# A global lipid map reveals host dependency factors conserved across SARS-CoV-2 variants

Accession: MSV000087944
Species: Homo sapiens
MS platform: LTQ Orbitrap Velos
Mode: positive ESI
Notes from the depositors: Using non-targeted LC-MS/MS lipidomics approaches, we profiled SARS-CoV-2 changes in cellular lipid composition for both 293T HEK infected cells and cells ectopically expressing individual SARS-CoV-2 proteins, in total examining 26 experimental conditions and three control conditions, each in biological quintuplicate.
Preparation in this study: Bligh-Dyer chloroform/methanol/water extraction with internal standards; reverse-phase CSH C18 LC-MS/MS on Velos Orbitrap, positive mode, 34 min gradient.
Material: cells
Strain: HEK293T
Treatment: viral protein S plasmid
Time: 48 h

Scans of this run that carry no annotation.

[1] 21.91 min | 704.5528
<mzs>340.295 341.298 339.291 184.075 314.279 267.290 365.267 366.269 364.264 313.274 266.287 95.086 315.283 268.293 109.102 265.255 121.102 97.102 310.303 135.118 330.878 279.947 224.015 439.753</mzs>
<intensities>100 73 65 18 12 12 12 11 10 9 9 6 5 5 4 4 4 4 3 3 2 2 2 2</intensities>

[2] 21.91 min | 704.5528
<mzs>365.246 364.257 366.226 686.493 340.290 341.289 339.264 391.333 392.237 390.243 314.247 267.222 313.260 563.610</mzs>
<intensities>100 73 64 42 36 23 21 13 10 8 3 2 2 2</intensities>

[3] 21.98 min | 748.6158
<mzs>184.074 185.078 186.079</mzs>
<intensities>100 24 10</intensities>

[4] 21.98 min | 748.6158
<mzs>184.032 185.038 186.036 705.517</mzs>
<intensities>100 29 12 2</intensities>

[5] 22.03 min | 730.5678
<mzs>340.295 339.291 341.298 184.075 391.282 390.278 392.285 293.305 712.560 292.300 310.308 400.736 265.254</mzs>
<intensities>100 61 58 16 12 9 8 7 5 5 3 3 3</intensities>

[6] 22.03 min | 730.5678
<mzs>391.330 392.315 390.338 712.573 340.337 341.336 339.303</mzs>
<intensities>100 60 59 30 29 18 17</intensities>

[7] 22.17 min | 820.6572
<mzs>762.649 761.601 184.007 679.776 635.653 802.752 760.632 637.596</mzs>
<intensities>100 34 11 9 7 4 3 2</intensities>

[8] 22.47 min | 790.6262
<mzs>184.074 185.078 186.079 125.001 506.265 167.981 441.240</mzs>
<intensities>100 20 6 2 2 2 2</intensities>

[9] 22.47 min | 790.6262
<mzs>184.021 185.047 506.312 747.523 441.335 186.025 508.321 443.335 746.620 484.294</mzs>
<intensities>100 22 18 10 8 7 4 3 3 2</intensities>

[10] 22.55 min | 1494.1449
<mzs>605.593 606.681 607.663 747.473 748.620 746.240 734.623 782.860</mzs>
<intensities>100 76 71 71 39 16 11 5</intensities>

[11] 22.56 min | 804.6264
<mzs>184.074 413.307 185.078 605.555 804.638 392.295 186.079 294.317 93.070 125.001 91.055</mzs>
<intensities>100 18 18 11 5 5 4 4 3 2 2</intensities>

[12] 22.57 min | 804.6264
<mzs>746.429 392.342 605.609 413.375 184.047 786.615 744.767</mzs>
<intensities>100 35 19 18 10 5 4</intensities>

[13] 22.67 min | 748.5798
<mzs>607.585 606.665 605.584 184.047</mzs>
<intensities>100 17 11 6</intensities>

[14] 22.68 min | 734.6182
<mzs>593.529 184.003 636.543 555.487 494.358 614.594 537.570 493.377</mzs>
<intensities>100 19 18 7 6 5 4 2</intensities>

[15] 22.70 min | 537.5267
<mzs>281.226 297.274 263.261 155.113 141.085 239.204 169.113 127.093 99.088 299.356 257.311 519.491 123.095 520.180 183.238 151.162 137.120 282.293 280.015 504.211 193.220 179.230 253.313</mzs>
<intensities>100 34 26 25 22 18 18 15 12 10 9 7 7 7 6 6 5 5 4 3 3 3 2</intensities>

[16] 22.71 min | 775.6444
<mzs>634.655 677.710 717.594 733.590 651.673 184.056 632.656 650.620 716.558 633.693 386.196 511.436 732.624 635.627 653.657 185.059 731.640 519.452 378.364 757.744 629.620 414.471 576.742 369.452 493.474 393.353 613.358 483.298</mzs>
<intensities>100 57 51 43 39 32 32 30 18 18 15 14 9 7 7 6 5 4 4 4 4 3 3 3 3 2 2 2</intensities>

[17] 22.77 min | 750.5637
<mzs>184.074 185.078 707.503 164.009 120.967 186.079 609.525 146.983 626.587 587.544 439.223 307.302 95.086 145.998 387.292</mzs>
<intensities>100 24 17 14 11 10 7 6 6 5 5 4 3 2 2</intensities>

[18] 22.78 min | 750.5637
<mzs>707.476 184.018 626.607 625.631 609.635 185.023 663.519 732.632 364.156 414.335 604.660 186.071 603.459 607.608 390.339 627.602 692.605 387.320 412.346 439.269 485.461 587.592 392.327 386.243</mzs>
<intensities>100 57 27 18 15 10 8 7 5 4 4 4 4 4 4 4 3 3 2 2 2 2 2 2</intensities>

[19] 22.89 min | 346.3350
<mzs>272.311 254.293 135.082 121.053 97.126 81.082 95.088 96.075 107.122 290.248 136.064 100.116 79.100 123.132 98.116 163.192 109.095 113.134 84.081 183.208 112.144 144.150 125.152 151.198 153.188 130.166 177.127 167.215</mzs>
<intensities>100 47 21 18 10 10 10 7 7 6 6 5 4 4 4 4 4 4 4 4 4 4 3 3 3 3 3 3</intensities>

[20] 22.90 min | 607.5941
<mzs>572.560 551.236 590.547 300.239 347.310 348.326 299.232 301.260 571.826 346.340 495.245 589.663 342.337 537.369 341.350 588.952 343.407 570.638 533.468</mzs>
<intensities>100 95 75 43 43 25 24 21 20 18 13 9 5 5 4 3 3 2 2</intensities>

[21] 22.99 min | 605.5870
<mzs>570.593 588.588 299.279 346.366 587.731 265.291 264.259 569.703 247.228 586.741 300.282 575.713 345.423</mzs>
<intensities>100 82 70 58 30 18 16 9 6 5 5 4 3</intensities>

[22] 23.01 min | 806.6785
<mzs>392.272 415.288 788.508 421.317 420.325 665.495 806.674 422.298 497.332 418.377 386.275 294.283 551.428 446.419 385.278 387.251 390.374</mzs>
<intensities>100 62 19 12 10 9 9 7 7 5 4 4 3 2 2 2 2</intensities>

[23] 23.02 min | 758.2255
<mzs>299.064 359.031 149.046 415.039 355.072 281.053 225.044 239.097 167.057 221.086 341.020 344.979 184.075 285.012 429.091 91.058 475.006 223.065 503.110 418.999 400.986 326.967 460.954</mzs>
<intensities>100 76 47 43 39 35 32 29 29 28 22 19 18 16 15 12 7 4 3 3 3 3 2</intensities>

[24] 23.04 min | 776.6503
<mzs>184.038 733.510 185.036 635.583 414.281 186.018 653.582 483.409</mzs>
<intensities>100 88 22 12 6 6 5 4</intensities>

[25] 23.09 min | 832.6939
<mzs>418.313 832.693 691.575 774.609 647.641 415.215 773.605 814.759 731.654 772.621 523.327 730.444 492.472 495.351 493.469 789.629 750.493 775.673 184.060 551.399 788.679 464.500 796.612 745.468 507.485 320.238 416.304 494.533</mzs>
<intensities>100 90 73 68 31 29 19 18 18 17 17 10 8 7 7 7 7 7 7 6 6 5 5 5 5 4 4 4</intensities>

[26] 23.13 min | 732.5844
<mzs>365.245 364.227 366.238 714.522 368.304 369.294 367.294 393.254 392.201 394.296 184.003 340.278 732.576 591.631 266.305</mzs>
<intensities>100 70 54 43 39 27 20 11 10 7 4 3 3 2 2</intensities>

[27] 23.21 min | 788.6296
<mzs>730.464 731.105 184.048 392.304 589.550 728.863 364.270</mzs>
<intensities>100 77 15 7 4 4 2</intensities>

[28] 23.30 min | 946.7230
<mzs>946.731 928.874 864.724 604.795 929.598 886.529 835.793 790.666 464.373 761.700 477.374 693.451 554.624 360.091 888.860 814.633 774.487 782.883 679.518 859.995 282.255 252.282 784.603 776.622 901.612 861.921 810.915 653.628</mzs>
<intensities>100 64 51 24 12 12 10 8 7 7 7 7 7 7 7 6 6 6 6 5 5 5 5 5 5 4 4 4</intensities>

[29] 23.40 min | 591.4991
<mzs>591.507 335.268 313.232 279.174 574.467 309.225 291.321 573.770 563.584 341.351 252.290</mzs>
<intensities>100 29 12 5 5 1 1 1 1 1 1</intensities>

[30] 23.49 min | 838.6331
<mzs>146.983 655.565 633.586 779.560 654.611 778.604 838.635 653.608 467.256 265.254</mzs>
<intensities>100 67 44 25 24 11 10 7 5 2</intensities>

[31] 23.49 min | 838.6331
<mzs>779.884 778.867 655.662 777.773</mzs>
<intensities>100 42 15 5</intensities>

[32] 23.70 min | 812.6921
<mzs>184.074 208.000 146.983 264.271 265.274 753.579 605.556 629.552 479.513 671.605 134.056 386.734 261.908 633.524 489.710 657.093 336.377 418.419 213.916 593.902 202.120 266.278 187.222 492.675 194.881 443.333 116.027 184.924</mzs>
<intensities>100 37 17 14 13 10 8 5 5 4 4 4 4 4 4 4 4 4 4 4 4 4 4 4 4 4 4 3</intensities>

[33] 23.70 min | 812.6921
<mzs>794.579 753.514 671.621 631.844 632.661 752.656 629.486 769.631 184.051 630.691 725.619 650.614 627.524 605.462 754.432</mzs>
<intensities>100 29 17 12 11 9 8 6 5 3 3 3 3 2 2</intensities>

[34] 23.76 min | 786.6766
<mzs>768.687 184.059 606.701 605.734 645.751 767.667 395.374 393.352 645.002 604.668 727.628</mzs>
<intensities>100 21 16 13 9 7 4 3 3 3 3</intensities>

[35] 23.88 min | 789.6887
<mzs>184.018 771.697 648.612</mzs>
<intensities>100 7 7</intensities>

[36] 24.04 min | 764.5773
<mzs>640.603 146.983 600.611 184.074 102.128 618.618</mzs>
<intensities>100 30 4 3 2 2</intensities>

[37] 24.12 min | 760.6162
<mzs>393.276 392.282 394.272 742.607 368.298 184.019 367.309 369.309 365.256 364.231 366.268 741.648 396.332 397.391 619.605 395.313 421.308 391.331 422.279 294.362 390.408</mzs>
<intensities>100 61 50 34 30 26 21 19 16 12 8 8 6 5 5 4 4 4 2 2 2</intensities>

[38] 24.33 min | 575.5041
<mzs>237.206 557.603 265.272 501.577 309.279 323.233 321.390 149.166 515.500 493.602 121.154 219.168 319.290 137.181 157.179 483.663 500.729 473.558 153.175 514.699 293.351 531.163 245.284 542.699 322.330 516.537 539.869 161.171</mzs>
<intensities>100 85 76 42 23 21 20 19 18 16 13 12 10 9 9 9 9 8 8 8 8 7 7 7 6 6 6 6</intensities>

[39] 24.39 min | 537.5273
<mzs>281.255 297.298 225.247 169.196 141.178 127.105 99.108 113.146 257.298 280.116 125.135 111.115 165.144 224.006 197.235 269.232 291.317</mzs>
<intensities>100 49 45 29 25 21 16 16 9 7 4 4 3 3 3 2 2</intensities>

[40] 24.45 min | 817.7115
<mzs>184.050 185.037 798.723 799.724 186.109 817.723</mzs>
<intensities>100 20 18 17 5 2</intensities>

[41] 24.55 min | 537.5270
<mzs>281.236 297.254 263.274 225.160 169.199 155.039 141.088 239.186 127.123 113.077 99.069 183.175 257.272 299.336 137.177 211.229 504.079 125.119 165.126 282.239 193.153 309.250 207.084 519.502</mzs>
<intensities>100 39 37 34 23 22 19 18 14 14 14 7 6 6 5 3 3 3 3 3 2 2 2 2</intensities>

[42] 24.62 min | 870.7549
<mzs>794.636 812.510 632.587 184.031 650.509 810.964 813.422</mzs>
<intensities>100 36 17 10 8 2 2</intensities>

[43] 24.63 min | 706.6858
<mzs>184.074 580.375 367.969 279.210 264.261 689.920 203.129 660.527 571.449 324.015 606.244 438.695 653.417 110.964 416.458 146.854 386.291 447.435 100.924 234.028</mzs>
<intensities>100 16 9 7 7 7 7 7 6 6 6 6 6 6 6 6 6 6 5 5</intensities>

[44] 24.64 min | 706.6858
<mzs>630.601 648.539 184.092 580.382 689.833 688.762 581.214 449.291 697.872 585.705 565.717 603.923 379.430 531.567 537.594 435.441 335.278 566.493 675.678 506.332 288.311 424.317 601.767 539.488 577.689 465.243 579.352 694.025</mzs>
<intensities>100 95 94 71 25 21 12 12 12 11 9 9 9 9 8 8 7 7 6 6 5 5 5 5 4 4 4 3</intensities>

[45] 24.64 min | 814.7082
<mzs>184.074 264.270 265.274 282.281 266.277 261.770 385.656 217.813 414.151 643.672 298.235 699.291 405.940 185.078 140.998 504.325 105.965 250.281 167.159 100.978 106.992</mzs>
<intensities>100 30 22 5 5 4 3 3 3 3 3 3 3 3 3 3 3 3 3 3 3</intensities>

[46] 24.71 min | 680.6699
<mzs>662.718 663.647 604.533 622.592 623.989 644.789 336.381 397.390 621.493 396.485 365.350 316.380 548.494 650.744 289.119 634.435 671.968 400.230 175.112 503.557 580.507 290.223 324.753 189.138 436.220 530.429 352.401 381.375</mzs>
<intensities>100 60 54 33 12 9 7 7 6 6 6 6 6 6 6 5 5 5 5 4 4 4 4 4 4 4 4 3</intensities>

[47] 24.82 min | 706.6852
<mzs>184.074 580.368 101.991 657.102 462.132 322.716 520.198 437.017 676.231 359.269 136.017 589.111 359.037 113.114 603.396 264.251 275.818 112.984 378.260 209.009</mzs>
<intensities>100 6 4 4 4 4 3 3 3 3 3 3 3 3 3 3 3 3 3 3</intensities>

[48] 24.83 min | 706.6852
<mzs>184.029 688.672 580.437 648.405 579.338 689.580 646.408 565.579 630.710 676.513 687.610 333.206 454.206 677.183 347.087 453.139 576.473 675.617 619.998 270.137 396.315 403.259 330.873 314.885 286.167 672.529 567.360 464.291</mzs>
<intensities>100 94 93 53 49 39 32 32 23 14 13 12 10 10 10 9 9 9 9 8 7 7 7 7 7 6 6 6</intensities>

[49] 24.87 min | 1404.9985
<mzs>1405.009 827.519 1387.078 885.652 1076.604 756.770 1352.971 1272.871 1322.970 853.436 1381.024 611.665 825.347 838.764 1100.797 632.307 1018.430 836.580 844.496 1319.814 378.363 1147.937 372.254 700.779 809.467 830.554 1237.637 973.635</mzs>
<intensities>100 15 14 12 10 9 8 8 7 6 6 6 6 6 6 6 6 5 5 5 4 4 4 4 4 4 4 3</intensities>

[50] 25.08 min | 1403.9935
<mzs>857.562 709.783 1272.027 1050.062 849.407 869.605 593.297 416.461 828.609 1276.260 1385.917 1322.053 871.274 569.168 575.918 1373.114 1364.183 1375.918</mzs>
<intensities>100 73 71 65 53 50 48 47 43 39 33 30 24 21 19 10 6 6</intensities>

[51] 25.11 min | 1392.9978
<mzs>1375.168 799.367 818.397 1094.551 1305.039 872.557 853.387 800.355 1226.117 899.450 278.754 823.352 795.827 814.647 798.444 897.917 826.469 1114.688 599.361 761.403 828.291 871.440 1150.788 590.109 1177.928 846.392 296.696</mzs>
<intensities>100 46 44 35 29 28 27 27 25 18 16 14 11 11 10 9 9 9 8 7 5 5 5 4 4 4 2</intensities>
